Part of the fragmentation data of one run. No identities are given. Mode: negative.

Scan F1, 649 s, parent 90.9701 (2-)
93.4795 26
93.0001 752
90.9702 198
77.7870 64
77.7778 36
77.7725 86
77.7633 33
77.7513 109
77.7398 65
77.7277 27
75.9611 87
74.9896 999
59.9660 176

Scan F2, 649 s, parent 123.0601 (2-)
123.0608 134
121.5488 253
121.5399 194
121.5346 131
121.5242 411
121.5154 303
121.5100 182
121.4998 203
121.4800 432
121.4607 271
121.4500 132
77.7868 326
77.7819 207
77.7744 405
77.7695 269
77.7595 120
77.7518 428
77.7419 270
77.7366 170
77.7214 113
77.0274 999
75.0117 501

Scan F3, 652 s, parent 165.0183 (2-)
165.0186 93
121.5550 20
121.5266 62
121.5077 40
121.4980 21
121.4843 62
121.4594 26
121.0283 999
77.7862 39
77.7767 52
77.7544 45
77.7421 36

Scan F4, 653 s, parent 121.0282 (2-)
133.8290 202
121.0280 999
103.3906 218
93.4794 340
77.7977 245
77.7928 205
77.7898 346
77.7852 392
77.7786 723
77.7728 534
77.7661 320
77.7562 410
77.7509 725
77.7416 778
77.7318 319

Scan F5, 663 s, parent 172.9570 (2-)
172.9571 95
154.9463 999
121.5536 21
121.5303 50
121.5069 34
121.4884 33
77.7888 21
77.7770 29
77.7499 22
77.7408 31
76.9689 63

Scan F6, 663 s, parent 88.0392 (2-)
108.6397 56
107.5428 57
101.8969 53
100.8109 58
93.4804 100
88.0392 999
80.1827 58
77.7870 183
77.7744 330
77.7700 83
77.7536 225
77.7482 106
77.7390 173
77.7296 104
68.2130 52
62.2466 47
50.9714 47

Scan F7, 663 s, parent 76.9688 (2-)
94.9794 262
93.4821 7
83.4956 7
76.9689 999
59.9660 38
57.9234 6

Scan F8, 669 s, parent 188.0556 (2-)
188.0556 529
170.0449 312
146.0443 105
144.0655 453
128.0341 999
126.0545 76
121.5474 100
121.5277 195
121.5103 106
121.5014 57
121.4870 160
121.4728 78
121.4628 56
102.0548 841
100.0757 152
77.7875 104
77.7781 121
77.7725 124
77.7559 58
77.7509 152
77.7391 102
59.0127 359

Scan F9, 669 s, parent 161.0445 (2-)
161.0446 330
121.5491 150
121.5353 84
121.5244 204
121.5103 104
121.4906 108
121.4799 150
121.4605 145
101.0231 251
99.0439 999
93.4795 59
77.7986 58
77.7864 204
77.7785 66
77.7731 169
77.7556 93
77.7504 101
77.7454 68
77.7404 132
77.7304 94
59.0125 178
57.0334 874

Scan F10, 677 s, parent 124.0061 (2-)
124.0061 696
106.9795 21
79.9562 999

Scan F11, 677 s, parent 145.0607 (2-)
145.0607 673
128.0340 396
127.0499 999
125.0346 150
121.5528 221
121.5392 147
121.5287 486
121.5051 144
121.4863 426
121.4666 227
109.0392 226
101.0704 175
84.0443 312
77.7868 236
77.7799 152
77.7745 241
77.7573 94
77.7519 255
77.7425 213
77.7322 142
74.0234 190
72.0077 113

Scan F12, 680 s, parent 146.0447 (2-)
146.0447 182
128.0535 56
128.0339 437
121.5510 85
121.5291 284
121.5191 67
121.5065 215
121.4888 171
121.4782 78
121.4706 55
121.4612 119
121.4437 58
102.0548 999
77.7878 126
77.7831 99
77.7765 225
77.7712 106
77.7645 85
77.7555 112
77.7499 105
77.7412 156
77.7319 77

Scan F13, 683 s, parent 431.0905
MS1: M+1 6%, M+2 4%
327.7991 74
306.0760 999
288.0654 107
279.8273 65
254.0786 79
209.8359 458
183.2270 79
143.0449 145
124.0062 711
86.9784 72
79.9561 405

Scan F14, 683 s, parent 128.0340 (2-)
128.0339 999
121.5544 211
121.5359 340
121.5248 322
121.5145 165
121.5049 379
121.4901 331
121.4794 222
121.4656 298
121.4129 122
95.1899 93
93.4736 158
83.8046 98
77.7918 93
77.7865 357
77.7819 90
77.7763 522
77.7661 198
77.7533 529
77.7405 277
77.7325 123
77.7193 97

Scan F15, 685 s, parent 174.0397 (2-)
174.0398 317
156.0294 59
130.0497 313
121.5257 74
121.5053 67
121.4907 39
121.4798 43
121.4650 32
115.0024 142
114.0183 203
112.0394 68
96.9919 44
88.0392 999
77.7851 31
77.7745 72
77.7640 30
77.7509 48
77.7432 28
71.0125 72
70.0287 27
59.0127 146
58.0286 267

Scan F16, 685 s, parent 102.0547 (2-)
114.4943 211
102.0548 999
84.9683 181
77.7904 325
77.7857 332
77.7776 731
77.7690 336
77.7640 340
77.7581 294
77.7532 897
77.7427 514
77.7318 261
53.4896 143

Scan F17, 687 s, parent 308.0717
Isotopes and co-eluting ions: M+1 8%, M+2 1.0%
308.0742 999
301.8117 135
274.0936 124
272.0875 488
254.0779 242
211.2181 343
210.0872 193
179.0453 212
164.1058 102
162.0014 275
145.1696 135
145.0490 121
143.0451 775
130.0376 126
128.0344 587
98.0451 108
74.0235 128

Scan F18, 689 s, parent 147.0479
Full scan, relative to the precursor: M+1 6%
147.0482 258
129.0378 564
103.0582 999
102.0548 258
84.0446 56

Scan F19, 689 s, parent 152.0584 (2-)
152.0586 458
134.0479 539
121.5474 45
121.5310 82
121.5127 23
121.5033 68
121.4811 109
121.4596 53
121.4373 28
107.0652 999
107.0424 22
77.7970 23
77.7878 45
77.7793 34
77.7739 89
77.7543 57
77.7489 30
77.7428 37
77.7378 33
77.7319 21
74.0233 27

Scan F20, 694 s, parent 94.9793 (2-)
94.9794 328
76.9688 999

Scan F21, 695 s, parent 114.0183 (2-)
121.5475 328
121.5388 184
121.5348 222
121.5252 526
121.5170 543
121.5029 543
121.4865 751
121.4760 231
121.4591 314
77.7936 169
77.7865 434
77.7818 200
77.7750 612
77.7707 394
77.7645 361
77.7555 387
77.7498 250
77.7413 395
77.7366 186
77.7234 128
72.0077 432
71.0126 999

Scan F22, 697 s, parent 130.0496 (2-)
130.0494 113
121.5526 112
121.5340 102
121.5233 112
121.5153 110
121.5041 200
121.4907 65
121.4796 151
121.4415 47
121.4261 54
93.4735 40
88.0391 999
77.7878 102
77.7789 112
77.7731 128
77.7687 82
77.7636 76
77.7559 62
77.7507 144
77.7387 75
77.7309 43
58.0286 660

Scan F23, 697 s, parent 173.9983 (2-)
156.0290 86
132.0292 23
130.0497 329
115.0024 156
114.0183 185
112.0391 68
96.9917 34
88.0392 999
71.0126 68
70.0286 21
59.0126 140
58.0286 303

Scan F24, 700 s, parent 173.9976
156.0292 69
132.0291 25
130.0497 348
115.0024 159
114.0185 189
112.0392 68
96.9920 34
88.0392 999
71.0126 65
70.0286 20
59.0126 144
58.0286 303

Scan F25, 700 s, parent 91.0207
91.0208 113
77.7930 42
77.7838 57
77.7750 96
77.7694 41
77.7539 98
77.7467 25
77.7419 70
77.7302 38
75.9610 45
74.9896 999
59.9660 75

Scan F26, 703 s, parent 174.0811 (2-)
156.0291 80
130.0498 324
121.5268 37
121.5062 21
121.4805 30
115.0024 154
114.0184 204
112.0390 68
96.9918 36
88.0392 999
77.7755 30
77.7519 27
71.0126 76
59.0126 146
58.0286 314

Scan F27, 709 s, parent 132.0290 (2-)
132.0290 260
121.5533 40
121.5448 45
121.5292 156
121.5069 117
121.4887 123
121.4780 55
121.4697 43
121.4598 68
115.0023 266
114.0183 41
88.0392 999
77.7863 84
77.7817 43
77.7795 37
77.7743 115
77.7700 34
77.7533 121
77.7438 76
77.7390 41
77.7290 31
71.0126 164

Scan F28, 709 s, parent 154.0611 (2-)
154.0612 999
137.0347 313
136.0508 42
121.5552 63
121.5296 148
121.5062 95
121.4863 154
121.4682 74
110.0710 158
108.0554 65
93.0445 384
81.0446 51
80.0368 58
77.7883 98
77.7759 141
77.7579 40
77.7539 135
77.7435 72
77.7331 55
72.0078 45
71.0126 46
67.0289 49

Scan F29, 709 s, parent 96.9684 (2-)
114.9362 40
96.9683 120
78.9654 160
78.9579 999
77.7903 37
77.7771 101
77.7723 25
77.7655 27
77.7556 79
77.7456 27
77.7407 28
77.7309 27

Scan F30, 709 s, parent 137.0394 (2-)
137.0395 230
121.5537 59
121.5309 158
121.5201 50
121.5062 123
121.4876 131
121.4769 55
121.4584 58
121.4392 40
119.0155 221
92.0463 999
77.7852 91
77.7806 43
77.7783 55
77.7729 79
77.7683 40
77.7586 51
77.7558 48
77.7506 99
77.7415 91
77.7314 52
74.0227 169

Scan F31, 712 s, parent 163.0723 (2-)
163.0724 999
145.0607 47
145.0487 275
121.5521 98
121.5428 50
121.5280 151
121.5042 62
121.4864 176
121.4665 77
118.0789 92
116.0635 48
100.0553 370
87.0518 59
86.0441 50
77.7906 90
77.7850 58
77.7784 119
77.7730 64
77.7563 98
77.7507 57
77.7412 89
72.0332 53

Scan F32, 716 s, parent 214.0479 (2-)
214.0479 920
152.9943 175
140.0105 834
121.5490 66
121.5318 153
121.5103 111
121.4958 41
121.4854 133
121.4715 58
121.4627 33
93.4765 32
78.9578 999
77.8094 27
77.7887 93
77.7835 30
77.7790 110
77.7736 37
77.7605 26
77.7554 118
77.7484 50
77.7433 80
77.7356 28

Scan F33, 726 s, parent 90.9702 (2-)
93.0001 718
90.9700 276
77.7900 42
77.7809 27
77.7761 95
77.7673 34
77.7553 66
77.7437 45
75.9611 57
74.9896 999
59.9660 148

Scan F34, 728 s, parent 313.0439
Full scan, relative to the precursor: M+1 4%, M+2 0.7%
313.0455 358
260.7887 55
211.1609 183
211.1366 97
172.8716 58
138.9790 187
96.9684 999
78.9579 742

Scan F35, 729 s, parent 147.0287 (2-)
147.0292 146
129.0182 999
121.5552 273
121.5333 524
121.5227 212
121.5104 376
121.5004 124
121.4822 519
121.4660 263
103.0388 183
101.0232 200
85.0283 360
79.3580 111
77.8088 135
77.7900 198
77.7789 331
77.7732 267
77.7532 473
77.7391 197
77.7301 152
77.7205 106
57.0333 197

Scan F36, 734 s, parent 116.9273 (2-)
121.5564 32
121.5298 110
121.5136 84
121.5026 38
121.4910 78
121.4806 25
121.4727 36
121.4596 20
121.4459 28
116.9271 999
99.9245 683
77.7874 39
77.7791 101
77.7699 26
77.7653 33
77.7589 31
77.7531 84
77.7487 32
77.7421 50
77.7375 32
77.7309 31
73.0283 82

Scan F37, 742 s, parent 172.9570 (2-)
172.9570 96
154.9462 999
121.5516 21
121.5268 35
121.5136 25
121.5028 23
121.4833 37
121.4648 27
77.7873 22
77.7803 24
77.7747 28
77.7524 29
77.7429 27
76.9688 62

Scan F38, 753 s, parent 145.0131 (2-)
150.2845 188
121.5622 259
121.5525 545
121.5307 999
121.5086 665
121.4918 897
121.4746 225
121.4646 431
101.0231 273
81.0841 153
77.8017 219
77.7902 676
77.7837 208
77.7784 859
77.7677 190
77.7586 300
77.7534 468
77.7451 536
77.7356 161
77.7267 200
77.7120 170

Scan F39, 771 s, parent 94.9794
94.9794 342
76.9688 999

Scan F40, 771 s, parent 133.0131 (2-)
133.0130 201
121.5583 109
121.5494 105
121.5385 100
121.5278 270
121.5088 274
121.4927 119
121.4820 207
121.4688 164
121.4430 77
115.0024 999
93.4796 65
89.0227 62
77.7998 95
77.7889 191
77.7787 317
77.7682 62
77.7547 298
77.7425 196
77.7296 88
72.9921 263
71.0127 697

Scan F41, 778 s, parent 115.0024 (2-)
121.5542 197
121.5444 398
121.5276 935
121.5163 245
121.5080 570
121.4839 999
121.4602 431
121.4358 220
121.4205 175
121.4106 170
97.9299 227
96.9259 238
77.7844 427
77.7753 780
77.7696 298
77.7651 167
77.7527 874
77.7486 176
77.7459 166
77.7410 613
77.7291 161
71.0127 698

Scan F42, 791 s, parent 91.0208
91.0210 122
77.7920 27
77.7875 67
77.7776 104
77.7657 23
77.7588 59
77.7525 64
77.7448 57
77.7315 28
77.7268 21
75.9611 62
74.9895 999
65.6537 21
59.9661 89
54.2632 20

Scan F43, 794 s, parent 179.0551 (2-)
179.0552 999
161.0445 726
159.0285 64
141.0179 90
125.0230 130
121.5542 81
121.5379 96
121.5265 71
121.5102 92
121.4893 163
121.4665 71
117.0185 145
99.0076 208
97.0282 69
87.0076 702
85.0282 113
77.7800 119
77.7542 119
77.7431 77
73.0282 67
71.0127 159
59.0126 83

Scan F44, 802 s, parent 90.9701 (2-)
93.4790 22
93.0001 663
90.9701 324
77.7895 69
77.7823 36
77.7773 91
77.7559 100
77.7461 49
77.7315 26
75.9610 75
74.9896 999
59.9661 121

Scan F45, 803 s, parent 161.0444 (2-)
161.0444 999
125.0236 142
121.5512 149
121.5442 119
121.5369 165
121.5264 189
121.5120 185
121.4922 209
121.4811 193
121.4620 178
101.0233 111
87.0077 121
85.0284 259
77.7898 212
77.7847 108
77.7770 285
77.7729 112
77.7540 243
77.7442 171
73.0283 116
71.0126 125
59.0127 126

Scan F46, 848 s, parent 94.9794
94.9794 338
76.9689 999

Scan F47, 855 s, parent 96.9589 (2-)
114.9367 17
114.2678 8
96.9589 999
93.8365 7
93.4761 9
81.8491 7
81.6871 7
79.9562 149
78.9657 69
78.9579 164
77.7943 24
77.7893 18
77.7817 44
77.7771 16
77.7687 9
77.7585 41
77.7539 12
77.7489 18
77.7436 14
77.7338 14
77.7120 8
55.6564 7

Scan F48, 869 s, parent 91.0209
91.0208 121
77.7965 21
77.7918 47
77.7840 78
77.7786 36
77.7708 38
77.7656 25
77.7593 83
77.7487 49
77.7440 30
77.7390 25
75.9608 41
74.9896 999
59.9660 91

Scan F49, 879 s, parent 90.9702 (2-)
93.0001 648
90.9701 405
77.7915 65
77.7820 92
77.7713 21
77.7593 92
77.7545 32
77.7468 56
77.7343 27
75.9611 51
74.9896 999
59.9660 160

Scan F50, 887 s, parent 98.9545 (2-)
98.9547 999
86.4960 8
81.9520 154
79.9562 11
77.8057 9
77.7958 17
77.7873 25
77.7812 42
77.7723 12
77.7663 9
77.7593 40
77.7483 29
77.7363 15

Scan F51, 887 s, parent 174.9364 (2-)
174.9365 999
156.9258 879
140.8469 18
121.5604 66
121.5404 99
121.5208 59
121.5096 32
121.4934 105
121.4697 48
96.9590 86
94.9793 264
86.9707 20
77.8045 26
77.7941 54
77.7840 58
77.7785 42
77.7741 18
77.7681 18
77.7604 77
77.7474 65
77.7347 25
76.9688 326

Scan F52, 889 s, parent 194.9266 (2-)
177.9022 27
176.8938 28
121.5330 24
121.5152 28
121.4932 30
96.9589 999
79.9563 30
77.7567 20

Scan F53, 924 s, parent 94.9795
94.9794 372
77.7808 25
76.9688 999

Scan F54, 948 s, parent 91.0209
91.0209 113
77.7930 54
77.7822 78
77.7769 25
77.7708 33
77.7570 76
77.7487 37
77.7353 24
75.9609 58
74.9896 999
59.9661 105

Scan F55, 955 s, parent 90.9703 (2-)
93.0001 644
90.9701 399
77.7916 56
77.7826 66
77.7735 29
77.7678 31
77.7614 38
77.7558 56
77.7441 31
75.9611 77
74.9896 999
59.9661 145

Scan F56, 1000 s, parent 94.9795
94.9794 342
76.9688 999

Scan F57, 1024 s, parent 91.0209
91.0208 104
77.7933 45
77.7887 21
77.7805 92
77.7766 25
77.7691 31
77.7594 68
77.7536 31
77.7446 39
75.9610 65
74.9896 999
59.9663 109

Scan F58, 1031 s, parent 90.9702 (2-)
93.0001 665
90.9702 423
77.7901 35
77.7862 23
77.7826 67
77.7773 34
77.7697 23
77.7593 66
77.7544 23
77.7488 31
77.7438 32
77.7385 22
77.7337 22
75.9611 69
74.9896 999
59.9661 145

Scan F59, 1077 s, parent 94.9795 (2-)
94.9794 356
77.7792 26
77.7560 26
76.9688 999

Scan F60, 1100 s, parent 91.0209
91.0209 119
77.7927 77
77.7841 64
77.7788 26
77.7751 33
77.7690 33
77.7634 38
77.7577 74
77.7462 45
75.9608 42
74.9896 999
59.9661 107

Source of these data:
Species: Homo sapiens
MS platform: Thermo Q Exactive HF hybrid Orbitrap
Run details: material: cultured PDAC cells; treatment: vehicle (PBS); chromatography: HILIC; WatersTM CSH-C18 (2.1 x100 mm, 1.7 μm)
Dataset: Targeting Pancreatic Cancer Metabolic Dependencies through Glutamine Antagonism (Lipidomics-human)
Repository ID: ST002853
